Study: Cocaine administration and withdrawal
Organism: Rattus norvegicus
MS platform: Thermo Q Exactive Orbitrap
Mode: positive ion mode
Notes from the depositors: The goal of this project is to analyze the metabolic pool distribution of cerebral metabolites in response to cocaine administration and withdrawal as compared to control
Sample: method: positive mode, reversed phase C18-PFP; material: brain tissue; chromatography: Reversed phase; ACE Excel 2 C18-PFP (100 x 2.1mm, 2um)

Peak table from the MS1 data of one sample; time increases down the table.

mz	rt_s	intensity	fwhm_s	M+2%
263.0	295	1.2e5	2	-
253.1	295	1.1e5	3	-
375.0	295	9.9e4	2	-
405.4	295	7.1e4	2	-
506.1	295	5.4e4	3	-
265.0	295	5.0e4	4	-
382.7	295	4.7e4	3	-
297.2	295	4.6e4	2	-
275.0	295	4.6e4	4	-
447.2	295	3.6e4	2	-
365.0	295	3.5e4	3	-
292.2	295	3.4e4	4	-
349.1	295	3.4e4	3	-
594.9	295	3.3e4	4	-
414.1	295	3.3e4	4	-
489.2	295	3.2e4	7	-
439.1	295	3.2e4	5	-
95.6	295	5.7e4	4	-
293.3	295	5.3e4	5	-
374.2	295	4.9e4	3	-
310.2	295	4.1e4	5	-
406.3	295	3.6e4	3	-
270.1	295	8.6e4	2	-
244.1	296	8.2e4	2	-
436.3	296	3.6e4	3	-
505.5	297	7.6e4	3	-
268.1	297	1.0e5	2	-
294.1	297	7.5e4	2	-
299.2	297	6.4e4	2	-
272.2	297	4.7e4	2	-
165.0	298	1.4e5	31	-
500.2	298	4.6e4	4	-
451.1	298	9.0e4	2	-
467.3	298	8.7e4	2	-
473.4	298	6.0e4	2	-
497.4	298	3.4e4	4	-
498.2	299	1.5e5	3	-
248.1	299	7.9e4	3	-
343.3	299	6.9e4	2	-
231.2	299	6.7e4	4	-
